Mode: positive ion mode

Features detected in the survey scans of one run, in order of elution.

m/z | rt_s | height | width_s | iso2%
389.183 | 543 | 3.8e1 | 9 | -
369.168 | 543 | 2.7e1 | 9 | -
467.231 | 543 | 2.0e1 | 5 | -
795.332 | 544 | 7.2e1 | 13 | -
121.063 | 544 | 5.4e1 | 4 | -
486.088 | 544 | 3.4e1 | 7 | -
487.104 | 544 | 2.2e1 | 10 | -
171.997 | 544 | 1.4e1 | 12 | -
288.275 | 545 | 1.4e1 | 4 | -
159.969 | 545 | 1.2e1 | 4 | -
404.207 | 545 | 7.0e1 | 12 | -
790.373 | 546 | 3.1e1 | 6 | -
100.507 | 546 | 2.2e1 | 16 | -
139.983 | 546 | 2.1e1 | 5 | -
235.016 | 546 | 1.1e1 | 3 | -
156.966 | 546 | 1.0e1 | 5 | -
796.339 | 546 | 3.0e1 | 4 | -
121.065 | 547 | 5.3e1 | 8 | -
111.983 | 547 | 2.8e1 | 4 | -
411.169 | 547 | 1.6e1 | 7 | -
426.143 | 547 | 1.5e1 | 7 | -
791.386 | 547 | 1.4e1 | 6 | -
114.972 | 548 | 1.2e1 | 20 | -
112.015 | 549 | 5.4e1 | 27 | -
489.101 | 549 | 1.2e1 | 4 | -
158.001 | 550 | 2.0e1 | 4 | -
128.952 | 551 | 5.8e1 | 15 | -
486.100 | 551 | 3.3e1 | 5 | -
281.104 | 551 | 3.0e1 | 6 | -
101.068 | 551 | 1.0e1 | 7 | -
425.135 | 552 | 3.7e1 | 4 | -
111.518 | 552 | 1.8e1 | 6 | -
112.952 | 552 | 1.6e1 | 3 | -
154.994 | 552 | 1.3e1 | 5 | -
159.964 | 552 | 1.2e1 | 5 | -
797.332 | 552 | 1.2e1 | 7 | -
117.955 | 552 | 1.0e1 | 3 | -
121.062 | 553 | 5.5e1 | 3 | -
141.961 | 553 | 5.0e1 | 11 | -
474.244 | 553 | 1.2e1 | 8 | -
434.253 | 553 | 1.2e1 | 6 | -
112.518 | 554 | 1.0e1 | 5 | -
143.960 | 555 | 1.7e1 | 9 | -
158.003 | 555 | 1.6e1 | 6 | -
241.887 | 555 | 1.8e1 | 3 | -
182.977 | 555 | 1.6e1 | 4 | -
111.983 | 556 | 2.5e1 | 15 | -
157.082 | 556 | 1.5e1 | 4 | -
159.964 | 556 | 1.8e1 | 3 | -
100.010 | 556 | 1.0e1 | 9 | -
145.927 | 557 | 1.6e1 | 8 | -
141.960 | 558 | 4.7e1 | 6 | -
115.966 | 559 | 1.8e1 | 5 | -
112.954 | 559 | 1.2e1 | 6 | -
143.956 | 563 | 2.2e1 | 10 | -
112.513 | 564 | 1.2e1 | 3 | -
111.516 | 564 | 1.3e1 | 3 | -
159.968 | 564 | 1.1e1 | 6 | -
169.976 | 565 | 1.3e1 | 6 | -
186.957 | 565 | 5.4e1 | 17 | -
184.983 | 566 | 1.9e1 | 8 | -
157.997 | 566 | 1.3e1 | 3 | -
145.930 | 566 | 1.4e1 | 7 | -
154.988 | 567 | 1.6e1 | 6 | -
139.985 | 567 | 2.9e1 | 19 | -
171.995 | 568 | 1.4e1 | 4 | -
102.025 | 568 | 1.1e1 | 5 | -
111.982 | 569 | 2.4e1 | 3 | -
115.968 | 569 | 2.0e1 | 4 | -
111.522 | 569 | 1.8e1 | 6 | -
158.002 | 569 | 1.5e1 | 3 | -
112.516 | 570 | 1.1e1 | 7 | -
128.951 | 570 | 5.6e1 | 37 | -
241.885 | 570 | 1.9e1 | 4 | -
112.957 | 571 | 1.9e1 | 9 | -
111.517 | 571 | 1.4e1 | 4 | -
112.960 | 572 | 1.9e1 | 8 | -
157.085 | 572 | 1.4e1 | 8 | -
100.006 | 574 | 1.0e1 | 10 | -
100.510 | 574 | 2.9e1 | 7 | -
111.522 | 574 | 2.0e1 | 3 | -
130.966 | 575 | 4.6e1 | 43 | -
184.991 | 575 | 1.8e1 | 3 | -
159.963 | 575 | 1.5e1 | 4 | -
112.518 | 575 | 1.0e1 | 3 | -
100.507 | 577 | 2.6e1 | 29 | -
169.974 | 577 | 2.3e1 | 6 | -
182.987 | 577 | 1.1e1 | 4 | -
145.929 | 577 | 1.8e1 | 9 | -
158.004 | 577 | 1.4e1 | 7 | -
130.963 | 579 | 3.6e1 | 8 | -
159.965 | 580 | 1.3e1 | 2 | -
139.988 | 581 | 2.7e1 | 12 | -
140.992 | 582 | 1.4e1 | 4 | -
154.989 | 582 | 1.3e1 | 5 | -
115.967 | 584 | 2.5e1 | 11 | -
112.517 | 584 | 1.1e1 | 8 | -
159.962 | 585 | 2.2e1 | 4 | -
293.210 | 586 | 1.0e1 | 6 | -
241.882 | 587 | 1.9e1 | 3 | -
111.518 | 587 | 1.8e1 | 14 | -
114.970 | 588 | 1.2e1 | 4 | -
333.203 | 589 | 1.4e1 | 6 | -
186.957 | 590 | 5.1e1 | 25 | -
184.988 | 590 | 1.5e1 | 5 | -
115.966 | 591 | 2.2e1 | 3 | -
258.893 | 591 | 1.2e1 | 6 | -
236.937 | 592 | 1.0e1 | 6 | -
183.083 | 593 | 2.8e1 | 7 | -
139.990 | 593 | 2.4e1 | 12 | -
143.960 | 594 | 1.9e1 | 5 | -
141.960 | 595 | 5.1e1 | 19 | -
115.963 | 595 | 2.1e1 | 6 | -
111.520 | 595 | 1.9e1 | 14 | -
169.982 | 595 | 1.3e1 | 4 | -
130.008 | 595 | 1.3e1 | 5 | -
111.982 | 597 | 2.9e1 | 19 | -
157.997 | 597 | 1.2e1 | 6 | -
140.993 | 598 | 1.4e1 | 5 | -
143.957 | 598 | 1.7e1 | 3 | -
115.967 | 599 | 1.7e1 | 4 | -
159.959 | 599 | 1.1e1 | 8 | -
139.985 | 600 | 2.7e1 | 7 | -
114.970 | 600 | 1.0e1 | 4 | -
415.215 | 601 | 3.5e1 | 4 | -
115.962 | 601 | 2.4e1 | 2 | -
169.984 | 602 | 1.6e1 | 6 | -
186.959 | 602 | 4.9e1 | 8 | -
446.246 | 602 | 4.3e1 | 3 | -
143.962 | 602 | 2.1e1 | 5 | -
447.261 | 602 | 1.4e1 | 4 | -
415.208 | 603 | 4.9e1 | 9 | -
112.958 | 603 | 1.5e1 | 7 | -
130.966 | 605 | 4.1e1 | 23 | -
111.981 | 605 | 2.1e1 | 8 | -
169.980 | 605 | 1.9e1 | 5 | -
110.017 | 606 | 3.2e1 | 67 | -
112.517 | 606 | 1.4e1 | 14 | -
446.250 | 607 | 4.3e1 | 6 | -
112.959 | 608 | 1.8e1 | 11 | -
241.882 | 608 | 2.0e1 | 4 | -
182.977 | 608 | 1.7e1 | 3 | -
165.986 | 608 | 1.1e1 | 11 | -
460.266 | 609 | 3.3e1 | 5 | -
140.960 | 610 | 1.2e1 | 5 | -
145.929 | 611 | 2.2e1 | 4 | -
111.520 | 611 | 1.7e1 | 5 | -
186.953 | 612 | 3.9e1 | 6 | -
159.959 | 612 | 1.1e1 | 4 | -
114.971 | 612 | 1.0e1 | 8 | -
113.963 | 613 | 5.5e1 | 60 | -
186.959 | 613 | 4.7e1 | 4 | -
115.961 | 613 | 1.7e1 | 8 | -
346.295 | 614 | 3.3e1 | 7 | -
182.968 | 614 | 1.5e1 | 7 | -
338.234 | 615 | 1.9e1 | 12 | -
143.065 | 616 | 1.0e1 | 2 | -
367.144 | 616 | 1.7e1 | 5 | -
111.984 | 617 | 2.1e1 | 11 | -
128.951 | 617 | 4.9e1 | 25 | -
731.295 | 617 | 1.6e1 | 5 | -
360.310 | 617 | 1.4e1 | 8 | -
515.308 | 617 | 1.1e1 | 5 | -
159.963 | 618 | 1.3e1 | 8 | -
497.313 | 618 | 3.2e1 | 3 | -
141.959 | 620 | 4.3e1 | 4 | -
101.069 | 620 | 1.4e1 | 12 | -
730.285 | 621 | 3.4e1 | 6 | -
143.960 | 621 | 2.0e1 | 3 | -
497.305 | 621 | 3.3e1 | 7 | -
695.401 | 621 | 1.6e1 | 6 | -
659.372 | 622 | 3.4e1 | 6 | -
111.517 | 622 | 1.8e1 | 6 | -
100.008 | 623 | 1.1e1 | 3 | -
694.396 | 624 | 4.1e1 | 15 | -
112.519 | 624 | 1.4e1 | 3 | -
111.984 | 624 | 1.8e1 | 4 | -
140.994 | 625 | 1.4e1 | 5 | -
159.961 | 625 | 1.1e1 | 4 | -
731.279 | 626 | 1.8e1 | 4 | -
115.961 | 626 | 1.6e1 | 5 | -
112.519 | 626 | 1.2e1 | 3 | -
236.939 | 627 | 1.0e1 | 5 | -
477.269 | 627 | 2.3e1 | 4 | -
186.957 | 628 | 3.9e1 | 3 | -
169.977 | 628 | 1.5e1 | 4 | -
143.960 | 629 | 2.7e1 | 5 | -
115.966 | 629 | 2.5e1 | 26 | -
452.238 | 629 | 1.3e1 | 4 | -
158.001 | 629 | 1.7e1 | 10 | -
143.070 | 630 | 1.1e1 | 4 | -
520.284 | 630 | 5.7e1 | 7 | -
492.267 | 630 | 2.4e1 | 9 | -
540.305 | 631 | 1.9e1 | 5 | -
186.960 | 631 | 4.5e1 | 4 | -
694.396 | 631 | 3.3e1 | 3 | -
112.958 | 632 | 1.3e1 | 6 | -
335.257 | 633 | 3.6e1 | 5 | -
731.295 | 633 | 2.2e1 | 12 | -
293.213 | 633 | 1.1e1 | 5 | -
130.970 | 634 | 2.6e1 | 5 | -
143.958 | 634 | 2.3e1 | 9 | -
336.255 | 634 | 1.7e1 | 4 | -
169.976 | 634 | 1.6e1 | 5 | -
730.288 | 635 | 3.6e1 | 5 | -
114.976 | 635 | 1.1e1 | 4 | -
293.207 | 635 | 1.8e1 | 3 | -
111.979 | 636 | 1.8e1 | 6 | -
184.986 | 637 | 2.1e1 | 5 | -
730.275 | 637 | 3.9e1 | 9 | -
130.965 | 638 | 3.4e1 | 6 | -
700.352 | 639 | 5.1e1 | 11 | -
595.282 | 639 | 1.6e1 | 4 | -
336.262 | 640 | 1.2e1 | 5 | -
730.287 | 640 | 3.9e1 | 3 | -
113.016 | 640 | 1.5e1 | 30 | -
335.253 | 641 | 3.8e1 | 10 | -
141.958 | 642 | 4.0e1 | 4 | -
115.966 | 642 | 2.9e1 | 17 | -
114.969 | 642 | 1.1e1 | 9 | -
540.302 | 643 | 1.5e1 | 4 | -
115.962 | 645 | 1.9e1 | 6 | -
140.993 | 645 | 1.7e1 | 6 | -
130.968 | 645 | 3.5e1 | 8 | -
143.961 | 645 | 2.7e1 | 6 | -
182.986 | 646 | 2.0e1 | 5 | -
112.514 | 646 | 1.4e1 | 4 | -
452.250 | 646 | 1.2e1 | 10 | -
100.009 | 646 | 1.2e1 | 8 | -
241.881 | 647 | 1.9e1 | 5 | -
157.079 | 647 | 1.6e1 | 3 | -
139.986 | 648 | 3.5e1 | 27 | -
128.949 | 648 | 3.1e1 | 4 | -
140.995 | 648 | 1.9e1 | 9 | -
128.952 | 648 | 4.4e1 | 19 | -
186.953 | 649 | 4.4e1 | 4 | -
143.957 | 649 | 2.5e1 | 6 | -
184.986 | 650 | 1.9e1 | 3 | -
111.520 | 650 | 2.4e1 | 11 | -
140.989 | 654 | 1.6e1 | 3 | -
143.962 | 655 | 2.4e1 | 4 | -
130.965 | 655 | 2.7e1 | 7 | -
113.013 | 655 | 1.4e1 | 6 | -
139.988 | 656 | 3.3e1 | 6 | -
184.982 | 656 | 2.7e1 | 6 | -
171.993 | 657 | 1.1e1 | 5 | -
278.218 | 657 | 2.7e1 | 5 | -
117.956 | 657 | 1.3e1 | 5 | -
101.067 | 659 | 1.1e1 | 8 | -
186.961 | 659 | 3.6e1 | 7 | -
115.962 | 660 | 2.1e1 | 4 | -
165.980 | 660 | 1.1e1 | 4 | -
141.959 | 661 | 4.9e1 | 6 | -
111.518 | 661 | 2.2e1 | 8 | -
111.522 | 662 | 2.3e1 | 5 | -
128.948 | 662 | 3.4e1 | 4 | -
113.965 | 663 | 4.6e1 | 6 | -
139.990 | 664 | 3.3e1 | 6 | -
184.986 | 664 | 2.1e1 | 7 | -
430.883 | 665 | 1.0e1 | 4 | -
110.017 | 665 | 3.5e1 | 36 | -
157.080 | 665 | 1.2e1 | 8 | -
140.996 | 666 | 1.6e1 | 7 | -
143.958 | 666 | 2.9e1 | 8 | -
184.989 | 666 | 2.4e1 | 4 | -
561.163 | 667 | 1.3e1 | 5 | -
334.243 | 668 | 5.4e1 | 6 | -
100.510 | 668 | 3.2e1 | 5 | -
505.254 | 669 | 6.0e1 | 8 | -
141.958 | 669 | 3.8e1 | 3 | -
487.247 | 669 | 3.6e1 | 5 | -
112.517 | 669 | 1.7e1 | 8 | -
186.959 | 670 | 3.2e1 | 6 | -
241.886 | 670 | 1.7e1 | 8 | -
111.518 | 670 | 2.5e1 | 2 | -
111.983 | 670 | 1.9e1 | 9 | -
487.236 | 671 | 3.6e1 | 5 | -
140.990 | 671 | 1.7e1 | 5 | -
559.168 | 672 | 2.1e1 | 7 | -
113.011 | 672 | 1.9e1 | 6 | -
505.260 | 673 | 4.8e1 | 7 | -
143.956 | 673 | 1.8e1 | 3 | -
184.983 | 673 | 2.4e1 | 6 | -
130.964 | 674 | 2.7e1 | 15 | -
139.987 | 674 | 3.3e1 | 11 | -
542.320 | 675 | 5.3e1 | 9 | -
111.517 | 675 | 2.2e1 | 4 | -
523.324 | 675 | 2.1e1 | 5 | -
479.289 | 677 | 6.1e1 | 5 | -
141.959 | 677 | 4.0e1 | 5 | -
128.949 | 677 | 3.2e1 | 19 | -
635.205 | 677 | 2.3e1 | 7 | -
543.318 | 677 | 2.0e1 | 4 | -
632.191 | 678 | 2.3e1 | 5 | -
412.201 | 678 | 1.6e1 | 8 | -
636.190 | 678 | 1.3e1 | 5 | -
157.086 | 679 | 1.8e1 | 11 | -
110.019 | 680 | 2.6e1 | 8 | -
113.015 | 680 | 1.6e1 | 13 | -
115.965 | 680 | 2.1e1 | 12 | -
497.316 | 681 | 3.3e1 | 4 | -
165.986 | 681 | 1.1e1 | 15 | -
101.072 | 682 | 1.5e1 | 8 | -
528.231 | 682 | 1.7e1 | 3 | -
113.964 | 683 | 4.5e1 | 27 | -
139.985 | 683 | 3.9e1 | 6 | -
633.207 | 683 | 3.0e1 | 6 | -
259.200 | 683 | 1.2e1 | 8 | -
596.309 | 683 | 1.1e1 | 3 | -
632.181 | 683 | 2.7e1 | 6 | -
111.521 | 683 | 2.6e1 | 7 | -
497.306 | 683 | 2.2e1 | 7 | -
113.015 | 683 | 1.6e1 | 13 | -
353.268 | 684 | 7.1e1 | 11 | -
111.518 | 685 | 2.5e1 | 10 | -
140.993 | 685 | 2.0e1 | 11 | -
111.981 | 685 | 1.8e1 | 17 | -
141.961 | 686 | 5.3e1 | 4 | -
169.979 | 686 | 1.7e1 | 5 | -
507.261 | 686 | 2.9e1 | 2 | -
528.229 | 687 | 1.4e1 | 5 | -
460.274 | 687 | 1.4e1 | 7 | -
145.956 | 687 | 1.1e1 | 7 | -
158.963 | 688 | 6.8e1 | 4 | -
558.170 | 688 | 2.4e1 | 8 | -
141.957 | 689 | 4.6e1 | 5 | -
157.079 | 689 | 1.6e1 | 5 | -
334.245 | 689 | 2.6e1 | 4 | -
489.253 | 690 | 3.9e1 | 3 | -
113.966 | 690 | 4.2e1 | 5 | -
259.208 | 690 | 2.3e1 | 4 | -
619.248 | 690 | 1.7e1 | 5 | -
469.232 | 691 | 6.4e1 | 14 | -
500.269 | 692 | 2.1e1 | 6 | -
128.950 | 692 | 2.0e1 | 2 | -
334.247 | 692 | 1.8e1 | 5 | -
165.988 | 692 | 1.4e1 | 4 | -
490.262 | 692 | 1.1e1 | 5 | -
560.174 | 692 | 1.6e1 | 4 | -
229.041 | 692 | 1.2e1 | 3 | -
139.988 | 693 | 3.9e1 | 17 | -
507.267 | 693 | 3.8e1 | 8 | -
130.965 | 693 | 2.1e1 | 9 | -
505.262 | 693 | 1.8e1 | 3 | -
527.235 | 693 | 6.6e1 | 11 | -
580.291 | 693 | 2.2e1 | 6 | -
412.213 | 693 | 2.0e1 | 6 | -
480.297 | 694 | 2.6e1 | 8 | -
186.961 | 694 | 4.7e1 | 14 | -
412.207 | 694 | 1.6e1 | 5 | -
542.315 | 695 | 5.8e1 | 9 | -
507.276 | 695 | 4.6e1 | 5 | -
143.964 | 695 | 2.4e1 | 4 | -
100.010 | 695 | 1.2e1 | 10 | -
569.240 | 696 | 2.0e1 | 4 | -
112.516 | 696 | 1.7e1 | 22 | -
101.071 | 696 | 1.3e1 | 12 | -
497.310 | 696 | 1.7e1 | 5 | -
261.218 | 697 | 4.8e1 | 5 | -
111.518 | 697 | 2.7e1 | 15 | -
141.961 | 697 | 3.7e1 | 8 | -
337.271 | 698 | 3.9e1 | 4 | -
619.264 | 698 | 3.2e1 | 7 | -
110.017 | 698 | 3.2e1 | 16 | -
115.961 | 698 | 2.6e1 | 5 | -
568.235 | 698 | 2.1e1 | 9 | -
112.959 | 698 | 1.2e1 | 4 | -
128.950 | 699 | 2.7e1 | 4 | -
635.205 | 699 | 1.6e1 | 5 | -
262.223 | 699 | 1.4e1 | 3 | -
117.961 | 699 | 1.1e1 | 4 | -
113.015 | 700 | 1.7e1 | 4 | -
538.296 | 701 | 3.6e1 | 5 | -
144.986 | 702 | 1.0e1 | 3 | -
597.286 | 702 | 3.3e1 | 3 | -
115.968 | 703 | 2.7e1 | 5 | -
141.981 | 703 | 1.9e1 | 4 | -
110.015 | 703 | 2.7e1 | 8 | -
158.962 | 704 | 6.0e1 | 24 | -
143.957 | 704 | 3.4e1 | 19 | -
337.277 | 704 | 4.1e1 | 8 | -
619.287 | 704 | 2.2e1 | 7 | -
157.999 | 704 | 1.1e1 | 6 | -
111.521 | 705 | 3.1e1 | 10 | -
130.966 | 705 | 2.0e1 | 11 | -
522.274 | 705 | 4.6e1 | 4 | -
184.982 | 705 | 3.0e1 | 12 | -
145.956 | 705 | 1.2e1 | 4 | -
279.228 | 706 | 4.8e1 | 11 | -
337.271 | 706 | 3.9e1 | 5 | -
128.951 | 706 | 3.1e1 | 26 | -
598.299 | 706 | 1.1e1 | 4 | -
100.956 | 706 | 1.1e1 | 5 | -
157.996 | 707 | 1.0e1 | 3 | -
115.962 | 708 | 2.0e1 | 3 | -
111.984 | 708 | 1.6e1 | 9 | -
117.954 | 709 | 1.3e1 | 4 | -
184.987 | 709 | 2.4e1 | 5 | -
182.964 | 710 | 2.2e1 | 7 | -
140.995 | 711 | 2.3e1 | 12 | -
